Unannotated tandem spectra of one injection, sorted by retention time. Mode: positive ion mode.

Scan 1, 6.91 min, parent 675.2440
mz,intensity
350.128,12
349.123,100

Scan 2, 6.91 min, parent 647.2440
mz,intensity
647.253,28
629.251,22
531.176,24
525.242,24
513.165,100
495.176,33
481.105,87
343.106,86
299.120,51
297.101,22

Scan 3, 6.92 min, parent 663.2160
mz,intensity
571.149,78
529.142,54
497.080,100
473.090,34
473.066,34
471.097,33
359.080,98
315.096,35
315.081,41
314.085,51

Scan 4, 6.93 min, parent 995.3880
mz,intensity
995.375,100
843.296,1
785.755,1
785.261,1
692.236,3
691.227,11
575.139,2
459.055,1
365.096,1
349.129,1

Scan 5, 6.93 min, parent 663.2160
mz,intensity
571.146,44
543.150,41
529.140,52
497.088,39
497.070,73
473.078,84
359.081,66
315.094,47
315.082,55
314.081,100

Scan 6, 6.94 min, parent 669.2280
mz,intensity
669.236,43
651.235,31
623.239,15
577.148,13
553.166,19
491.163,13
451.090,8
365.123,8
365.096,100
323.084,7

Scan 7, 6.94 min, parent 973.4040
mz,intensity
670.241,20
669.238,100

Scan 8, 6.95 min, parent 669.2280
mz,intensity
627.472,27
577.161,31
553.180,34
479.094,23
365.177,37
365.162,42
365.102,100
365.086,34
275.169,23
209.180,25

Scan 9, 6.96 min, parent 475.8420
mz,intensity
440.357,79
422.345,52
322.257,98
302.745,84
290.261,55
277.238,52
231.152,52
220.189,51
210.149,100
114.092,74

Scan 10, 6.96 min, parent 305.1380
mz,intensity
231.130,16
197.140,18
150.095,27
140.025,19
139.008,100
132.098,26
129.020,86
111.021,16
111.010,49
91.063,20

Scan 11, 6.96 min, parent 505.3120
mz,intensity
505.309,100
487.334,16
485.734,20
423.262,16
349.231,14
274.193,13
207.069,15
149.067,13
149.022,13
114.095,22

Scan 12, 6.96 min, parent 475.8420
mz,intensity
449.319,26
440.340,26
370.348,27
230.160,34
229.047,25
210.149,41
209.165,36
196.177,32
166.122,29
114.093,100

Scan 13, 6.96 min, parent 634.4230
mz,intensity
606.297,59
599.432,67
497.333,100
485.243,65
479.227,55
462.328,74
398.087,58
337.154,50
245.133,93
229.117,52

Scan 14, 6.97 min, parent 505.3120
mz,intensity
446.362,93
444.267,59
428.711,74
417.190,81
291.145,100
281.132,50
274.195,59
203.101,63
190.110,55
114.095,50

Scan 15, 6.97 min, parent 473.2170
mz,intensity
455.207,43
444.728,66
444.253,100
340.279,53
184.054,47
164.110,45
163.088,50
157.105,48
107.059,74
100.115,65

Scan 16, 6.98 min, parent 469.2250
mz,intensity
247.179,56
218.113,58
207.132,100
174.118,54
143.071,57
133.072,59
121.071,53
114.093,92
103.038,57
95.091,52

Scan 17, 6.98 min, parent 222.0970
mz,intensity
208.114,22
207.104,100
206.099,21
206.090,12
205.091,9
179.084,17
166.082,12
165.073,16
155.089,14
95.086,10

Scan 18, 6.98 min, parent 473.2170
mz,intensity
456.318,69
444.236,90
425.300,83
392.175,66
357.104,75
343.223,100
210.151,82
190.109,75
149.026,71
141.023,70

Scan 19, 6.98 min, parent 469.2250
mz,intensity
442.774,100
424.262,50
397.252,47
355.101,73
353.765,79
317.128,55
269.943,56
247.190,52
114.097,64
103.039,78

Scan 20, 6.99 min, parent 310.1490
mz,intensity
292.170,63
242.120,85
228.105,43
225.097,44
224.119,56
197.101,82
194.155,73
166.165,100
166.155,46
91.053,42

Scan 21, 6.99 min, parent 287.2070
mz,intensity
269.238,55
269.225,36
247.183,100
159.120,69
147.118,49
131.091,37
107.087,61
105.074,44
93.072,39
91.056,37

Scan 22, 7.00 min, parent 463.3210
mz,intensity
446.331,100
406.193,92
391.226,82
381.267,62
325.276,61
317.145,75
292.183,64
177.136,58
137.105,60
107.095,65

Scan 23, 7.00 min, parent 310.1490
mz,intensity
275.113,38
265.158,38
247.118,49
236.125,57
224.115,49
166.159,100
165.049,65
145.025,65
109.072,36
103.061,42

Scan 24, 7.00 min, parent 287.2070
mz,intensity
269.229,62
247.181,77
241.202,64
171.120,74
147.118,100
143.087,97
135.118,65
121.106,61
105.069,92
95.090,67

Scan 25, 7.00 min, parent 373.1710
mz,intensity
329.204,42
292.224,61
291.129,48
287.164,100
257.148,38
249.167,40
249.111,38
231.149,46
227.177,43
155.085,40

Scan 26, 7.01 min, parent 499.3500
mz,intensity
499.354,25
446.329,26
355.194,24
298.241,67
297.258,35
284.237,32
284.220,40
283.240,32
280.227,44
266.215,100

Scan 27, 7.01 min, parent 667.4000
mz,intensity
660.426,51
650.484,51
619.444,100
603.207,45
523.325,49
485.449,47
463.179,49
371.197,55
216.109,53
166.125,48

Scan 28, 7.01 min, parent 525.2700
mz,intensity
525.269,100
464.309,9
447.030,9
374.253,21
308.177,9
245.085,9
228.169,9
207.068,15
193.075,10
109.102,11

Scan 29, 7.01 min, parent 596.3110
mz,intensity
596.319,100
579.325,11
577.234,6
487.298,9
430.173,8
428.378,6
408.714,6
395.318,7
297.139,6
179.128,6

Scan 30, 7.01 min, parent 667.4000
mz,intensity
650.437,77
576.892,59
570.806,53
558.412,73
531.500,100
514.786,51
397.819,60
144.068,84
129.071,57
77.045,61

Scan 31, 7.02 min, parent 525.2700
mz,intensity
371.712,51
368.963,38
351.162,66
309.750,100
306.180,40
304.764,54
276.730,36
265.112,65
228.172,53
140.067,35

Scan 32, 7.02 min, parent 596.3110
mz,intensity
579.267,78
578.418,67
533.121,69
514.310,100
486.652,67
466.803,69
373.272,86
317.151,84
228.847,69
155.034,89

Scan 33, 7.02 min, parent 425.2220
mz,intensity
425.225,100
384.251,24
371.301,19
368.130,16
367.124,27
349.166,19
298.168,19
219.099,30
149.035,15
114.090,27

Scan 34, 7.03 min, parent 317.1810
mz,intensity
299.206,37
219.175,29
213.136,14
213.126,19
203.108,73
201.133,12
191.025,21
187.111,13
175.080,16
163.075,100

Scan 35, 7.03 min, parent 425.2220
mz,intensity
425.224,100
407.201,11
366.328,18
309.010,9
277.234,18
270.094,13
219.099,23
163.086,11
112.118,12
105.031,11

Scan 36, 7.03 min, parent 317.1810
mz,intensity
300.205,32
281.201,31
269.201,32
269.167,32
219.178,41
213.131,32
203.109,100
189.095,76
171.131,53
163.078,99

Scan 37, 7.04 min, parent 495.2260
mz,intensity
477.293,75
466.744,100
466.241,50
449.241,51
431.142,53
312.302,54
260.242,64
209.112,78
147.042,88
115.069,70

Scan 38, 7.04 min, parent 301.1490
mz,intensity
301.147,61
283.183,59
233.120,64
213.094,55
199.113,86
171.123,92
159.078,55
156.088,53
143.088,100
95.084,56

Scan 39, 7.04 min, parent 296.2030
mz,intensity
279.178,19
241.122,13
237.131,23
227.108,96
225.124,13
213.100,34
213.090,100
185.102,17
181.106,13
171.112,15

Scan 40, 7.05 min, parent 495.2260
mz,intensity
466.232,98
442.266,46
397.308,49
385.781,45
365.210,54
341.177,66
276.170,46
264.120,100
241.181,61
210.160,52

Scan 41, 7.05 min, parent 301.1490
mz,intensity
283.170,100
245.123,45
205.092,60
205.082,34
199.114,54
187.073,61
183.122,33
169.064,98
159.083,60
143.086,48

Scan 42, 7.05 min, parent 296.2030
mz,intensity
279.173,31
241.127,87
227.114,99
227.104,85
213.094,100
211.113,45
209.143,34
209.090,45
185.104,33
170.104,27

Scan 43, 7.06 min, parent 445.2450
mz,intensity
307.272,15
241.237,12
240.232,100
206.046,64

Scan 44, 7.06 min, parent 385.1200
mz,intensity
345.169,45
325.289,41
283.275,41
269.066,42
261.113,55
240.241,100
165.061,68
133.111,42
109.102,53
100.117,74

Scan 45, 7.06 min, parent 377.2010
mz,intensity
337.208,3
337.187,9
337.172,3
296.202,100

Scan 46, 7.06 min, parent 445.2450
mz,intensity
307.272,18
241.236,12
240.232,100
206.046,63

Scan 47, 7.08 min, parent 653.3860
mz,intensity
644.316,5
644.289,9
601.263,5
600.240,5
599.237,23
461.240,4
442.767,5
442.265,7
285.295,11
240.232,100

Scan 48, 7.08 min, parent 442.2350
mz,intensity
355.139,8
323.237,5
285.298,12
243.062,4
241.236,15
240.232,100
234.165,5
124.116,5
100.115,4
95.094,6

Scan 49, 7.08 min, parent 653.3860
mz,intensity
653.384,28
635.224,12
599.239,41
548.281,18
474.335,18
456.106,16
442.265,20
423.287,16
241.234,16
240.233,100

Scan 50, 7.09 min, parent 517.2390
mz,intensity
501.069,46
499.257,56
488.759,46
488.277,100
488.260,52
477.259,74
351.183,44
318.779,55
286.191,61
165.092,45

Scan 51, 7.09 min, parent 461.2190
mz,intensity
421.184,32
381.143,32
375.133,31
304.274,50
267.166,32
222.024,100
211.140,95
153.095,42
123.088,49
108.082,53

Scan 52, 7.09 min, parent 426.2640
mz,intensity
419.353,36
241.244,100
208.141,34
206.047,30
189.098,34
149.096,30
149.022,31
145.036,49
114.096,32
114.090,100

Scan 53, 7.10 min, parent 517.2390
mz,intensity
488.773,100
488.262,75
475.716,35
407.145,32
387.167,30
372.172,30
351.115,44
279.120,36
204.996,37
114.088,36

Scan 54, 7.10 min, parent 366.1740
mz,intensity
308.280,74
286.131,54
275.172,100
237.071,66
203.193,70
203.152,58
187.156,91
163.113,66
109.063,51
96.095,53

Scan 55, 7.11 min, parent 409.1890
mz,intensity
409.191,100
392.302,16
374.240,23
369.168,63
349.190,21
315.095,16
280.218,18
265.237,16
248.143,18
177.098,35

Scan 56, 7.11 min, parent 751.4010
mz,intensity
751.400,100
731.246,6
714.472,4
708.504,5
671.667,6
650.856,4
645.613,6
551.455,5
524.360,4
489.237,4

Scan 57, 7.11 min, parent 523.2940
mz,intensity
495.428,56
482.300,85
478.170,48
453.130,66
438.134,53
425.313,94
347.716,100
280.199,50
240.232,65
114.093,46

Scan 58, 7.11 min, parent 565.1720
mz,intensity
548.270,7
547.313,7
492.395,11
467.309,7
457.166,6
457.134,100
304.166,9
303.110,14
269.121,7
235.223,6

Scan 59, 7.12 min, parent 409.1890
mz,intensity
373.204,28
369.173,100
348.271,28
317.194,25
308.107,33
267.135,29
225.051,27
208.138,24
125.118,23
98.069,27

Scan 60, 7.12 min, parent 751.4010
mz,intensity
751.409,100
733.401,4
733.377,5
716.372,3
703.092,6
699.852,6
563.329,4
451.265,4
442.190,3
259.135,4

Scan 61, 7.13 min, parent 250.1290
mz,intensity
236.147,6
236.138,17
235.157,6
235.137,100
235.115,15
234.128,5
222.137,8
221.104,5
119.086,5
96.087,5

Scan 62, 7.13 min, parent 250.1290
mz,intensity
236.133,7
235.136,100
234.128,7
222.132,24
222.116,5
221.100,6
220.116,11
220.107,8
208.112,12
207.123,6

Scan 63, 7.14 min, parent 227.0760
mz,intensity
213.087,15
212.085,100
209.098,28
181.104,12
169.067,14
166.079,27
165.071,38
156.093,14
141.077,14
141.070,15

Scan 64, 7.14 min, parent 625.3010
mz,intensity
619.413,57
607.323,60
582.318,46
580.197,37
540.815,39
467.278,100
465.249,41
402.687,43
311.226,43
229.049,39

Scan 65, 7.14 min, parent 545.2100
mz,intensity
528.268,5
500.133,5
490.291,6
445.222,5
339.141,10
338.140,100
300.199,8
228.075,21
228.066,60
191.079,5

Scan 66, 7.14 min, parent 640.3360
mz,intensity
567.331,35
549.691,34
515.269,33
507.292,33
495.390,58
493.183,100
435.124,80
384.196,36
265.090,36
123.087,36

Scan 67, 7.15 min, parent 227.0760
mz,intensity
212.085,100
209.101,16
199.111,22
169.066,20
166.080,39
165.071,56
156.092,18
143.090,16
141.075,17
141.065,16

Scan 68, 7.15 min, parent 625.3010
mz,intensity
607.342,57
607.319,100
578.438,57
471.189,55
471.154,57
453.322,69
451.291,67
229.045,48
179.155,79
123.090,68

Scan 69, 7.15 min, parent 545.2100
mz,intensity
502.424,9
339.138,12
338.147,48
310.064,11
274.156,7
229.058,7
228.066,100
188.074,7
146.068,8
114.089,8

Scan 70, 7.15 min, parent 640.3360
mz,intensity
612.338,39
531.741,32
521.724,30
511.221,47
443.680,36
435.135,31
435.112,100
400.691,45
327.244,36
187.152,45

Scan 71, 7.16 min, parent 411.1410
mz,intensity
411.146,100
395.352,42
393.228,63
365.171,35
362.216,44
337.228,41
267.177,36
181.109,42
173.102,36
156.101,36

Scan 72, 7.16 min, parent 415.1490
mz,intensity
398.095,85
375.193,51
359.138,47
299.132,45
299.113,100
270.052,54
233.132,47
118.089,46
112.112,52
108.088,45

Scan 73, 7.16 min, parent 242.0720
mz,intensity
228.092,29
227.077,100
227.068,43
209.128,28
199.135,40
186.109,25
186.051,42
185.121,41
184.120,28
183.093,33

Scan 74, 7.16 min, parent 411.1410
mz,intensity
393.231,81
371.204,73
353.188,92
351.137,100
342.172,76
277.128,72
249.193,59
220.198,73
219.148,58
105.079,80

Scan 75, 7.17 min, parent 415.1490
mz,intensity
379.374,74
375.220,88
374.202,76
313.131,90
308.276,65
299.114,75
294.286,69
253.155,100
244.187,72
151.049,84

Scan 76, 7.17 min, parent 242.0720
mz,intensity
228.080,36
227.083,100
227.074,75
226.078,45
213.080,29
212.087,24
199.136,27
198.125,23
186.041,28
117.075,28

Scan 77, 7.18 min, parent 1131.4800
mz,intensity
1099.492,6
1026.666,6
1009.848,6
971.400,13
970.413,57
969.410,100
926.411,7
633.338,6
632.305,6
328.284,7

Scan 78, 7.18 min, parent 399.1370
mz,intensity
382.207,24
358.215,20
343.104,100
327.147,45
297.103,20
283.074,30
247.216,20
231.088,26
225.129,23
131.092,19

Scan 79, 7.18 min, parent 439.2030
mz,intensity
418.345,62
398.236,42
393.265,39
298.248,62
297.209,42
284.227,39
267.176,40
158.069,68
114.096,100
112.119,80

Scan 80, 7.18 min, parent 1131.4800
mz,intensity
1131.465,100
1114.448,20
1075.063,12
970.428,37
969.403,89
926.427,25
632.331,12
632.299,15
372.296,38
162.089,19

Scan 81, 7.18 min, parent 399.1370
mz,intensity
358.208,38
343.088,44
316.268,32
297.098,100
283.085,41
271.085,33
227.008,32
207.068,38
188.156,39
97.072,45

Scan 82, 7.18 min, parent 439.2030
mz,intensity
422.216,75
421.288,81
421.265,81
403.332,70
398.238,100
370.221,77
365.252,80
225.158,93
161.099,71
152.111,86

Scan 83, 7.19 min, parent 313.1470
mz,intensity
296.341,18
296.328,48
239.120,13
227.120,14
227.108,100
215.107,20
214.099,41
211.110,15
193.105,14
181.101,12

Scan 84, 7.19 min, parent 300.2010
mz,intensity
225.171,60
212.157,54
212.045,50
203.111,93
199.104,72
185.127,52
161.099,93
152.111,100
133.097,73
107.082,60

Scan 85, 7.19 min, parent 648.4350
mz,intensity
630.252,58
534.253,42
480.756,46
430.240,53
406.322,100
400.295,69
399.175,55
374.158,64
369.173,42
131.078,40

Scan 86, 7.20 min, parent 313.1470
mz,intensity
296.330,87
239.116,16
227.121,23
227.106,100
215.104,23
214.098,49
169.105,20
165.067,15
99.084,21
72.086,15

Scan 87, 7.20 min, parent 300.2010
mz,intensity
282.142,72
271.132,72
241.140,66
227.137,100
199.113,78
196.093,56
145.095,55
131.090,95
105.068,62
93.068,76

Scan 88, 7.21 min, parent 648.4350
mz,intensity
648.428,100
631.335,59
630.246,48
612.321,70
612.289,54
376.210,62
373.253,84
332.250,50
247.159,69
151.104,54

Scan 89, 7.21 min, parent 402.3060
mz,intensity
402.310,58
365.329,51
357.279,43
320.266,100
301.138,71
238.069,43
214.205,45
185.141,56
121.106,45
109.106,42

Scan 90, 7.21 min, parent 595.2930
mz,intensity
577.302,95
577.284,100
549.247,73
407.308,63
358.279,73
179.109,74
172.139,66
139.133,61
112.114,64
109.107,79

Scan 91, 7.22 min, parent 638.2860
mz,intensity
459.300,12
431.203,10
345.148,12
259.118,32
242.117,10
241.110,37
241.098,16
191.092,19
173.081,12
155.071,100

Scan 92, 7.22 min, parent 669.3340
mz,intensity
598.299,89
587.246,63
564.278,87
542.621,69
519.201,44
447.071,62
380.254,72
299.125,52
264.173,100
207.068,76

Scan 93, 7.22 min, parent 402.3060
mz,intensity
315.209,52
258.087,47
257.158,97
255.085,56
232.210,47
217.133,66
211.127,60
202.049,61
201.174,100
149.097,57

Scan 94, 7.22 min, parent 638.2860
mz,intensity
638.282,20
363.172,18
285.143,17
259.120,92
177.175,18
173.082,40
163.118,12
155.077,100
155.068,66
69.037,14

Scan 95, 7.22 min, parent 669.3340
mz,intensity
661.414,91
651.179,55
634.221,63
617.397,99
610.358,72
547.342,59
533.713,99
279.095,100
209.174,78
113.063,62

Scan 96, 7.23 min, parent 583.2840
mz,intensity
573.763,52
554.814,51
554.311,100
543.152,62
524.814,58
521.363,62
455.263,57
439.241,64
425.835,70
143.109,56

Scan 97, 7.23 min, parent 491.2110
mz,intensity
473.245,20
435.181,100
389.223,23
351.179,18
333.169,41
293.184,31
253.195,26
181.065,33
168.067,18
131.087,15

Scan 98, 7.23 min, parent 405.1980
mz,intensity
388.200,58
370.205,56
345.222,53
341.232,52
293.162,100
279.172,63
207.124,70
205.128,58
125.020,50
121.124,53

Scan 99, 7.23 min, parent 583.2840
mz,intensity
566.320,70
565.303,70
554.303,56
543.137,100
341.167,56
250.082,74
242.215,54
231.147,54
187.115,84
70.065,57

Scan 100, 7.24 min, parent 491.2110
mz,intensity
474.372,30
473.275,46
435.176,100
435.156,35
431.193,25
379.206,34
333.176,46
333.161,34
267.162,24
254.085,25

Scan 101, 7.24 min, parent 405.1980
mz,intensity
388.293,50
387.197,45
317.207,49
293.145,42
277.152,100
237.122,56
215.151,40
196.982,43
149.066,47
135.125,49

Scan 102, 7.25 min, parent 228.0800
mz,intensity
213.119,51
212.115,26
212.105,34
200.111,32
198.096,68
195.109,38
194.101,33
186.093,100
172.082,48
172.073,74

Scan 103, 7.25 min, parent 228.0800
mz,intensity
213.127,17
213.116,26
200.112,25
195.107,35
186.096,100
185.137,23
172.076,59
95.086,24
60.085,69
60.081,87

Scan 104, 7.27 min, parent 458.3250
mz,intensity
441.364,14
441.343,14
440.356,100
422.355,7
357.157,8
343.142,15
312.272,14
275.199,6
230.255,10
173.085,6

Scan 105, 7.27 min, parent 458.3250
mz,intensity
441.350,14
441.309,11
440.357,100
347.098,11
343.137,9
274.189,10
254.090,7
230.257,10
230.245,10
164.156,11

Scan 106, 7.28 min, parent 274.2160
mz,intensity
233.038,92
232.169,76
231.111,93
215.092,78
189.153,100
189.056,70
176.103,73
162.131,84
134.095,84
115.062,80

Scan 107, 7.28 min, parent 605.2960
mz,intensity
588.340,88
559.280,67
547.332,82
505.162,90
456.220,76
430.217,71
377.117,90
230.250,80
114.092,74
109.070,100

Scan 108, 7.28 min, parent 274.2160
mz,intensity
274.218,27
256.266,48
233.177,48
232.170,100
192.186,42
192.174,36
176.109,71
143.085,27
102.050,35
95.090,28

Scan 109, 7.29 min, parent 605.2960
mz,intensity
587.801,70
576.845,92
576.827,73
576.297,100
560.255,55
421.201,55
398.152,68
388.230,62
223.118,60
98.073,74

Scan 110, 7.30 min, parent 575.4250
mz,intensity
535.287,82
534.322,98
534.274,90
490.890,84
461.250,80
441.196,100
424.255,84
407.209,82
241.127,76
91.060,80

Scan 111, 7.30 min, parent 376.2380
mz,intensity
362.246,11
361.242,100
336.149,9
335.124,15
284.259,8
249.146,8
238.132,8
230.958,8
184.172,9
83.089,8

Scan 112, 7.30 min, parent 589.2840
mz,intensity
579.283,31
572.341,100
554.301,35
545.306,31
424.155,37
351.157,37
340.152,30
265.111,32
176.079,28
86.070,34

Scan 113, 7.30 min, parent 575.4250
mz,intensity
518.371,62
508.123,100
504.274,45
495.304,51
469.767,51
410.311,46
299.163,63
272.154,46
269.157,68
133.086,61

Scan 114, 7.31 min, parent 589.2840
mz,intensity
571.255,47
571.218,70
543.289,84
530.332,46
460.816,100
457.155,66
443.260,57
350.963,45
255.150,57
210.149,45

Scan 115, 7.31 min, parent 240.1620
mz,intensity
223.111,15
208.100,6
183.047,10
182.108,6
169.107,6
169.096,7
131.163,6
130.161,97
111.045,100
91.059,6

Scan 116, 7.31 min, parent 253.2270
mz,intensity
239.173,31
239.166,28
224.155,41
224.145,100
210.132,54
196.208,55
192.101,29
182.094,27
121.053,37
95.057,53

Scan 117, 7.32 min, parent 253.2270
mz,intensity
238.134,100
225.162,40
212.119,52
210.128,35
209.211,36
209.133,36
196.119,45
99.032,34
97.073,41
95.088,39

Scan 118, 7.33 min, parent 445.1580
mz,intensity
427.311,64
404.217,71
363.133,74
331.123,81
331.113,100
303.097,58
303.084,92
211.134,77
189.025,58
183.106,75

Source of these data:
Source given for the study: cover crops
Study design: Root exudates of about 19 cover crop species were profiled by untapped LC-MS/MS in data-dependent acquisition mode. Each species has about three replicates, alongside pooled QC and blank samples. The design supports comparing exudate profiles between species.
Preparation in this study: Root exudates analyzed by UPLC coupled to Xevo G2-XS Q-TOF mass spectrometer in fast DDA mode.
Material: root exudate
Project: CoverCrop RootExudates LCMS/MS DDA
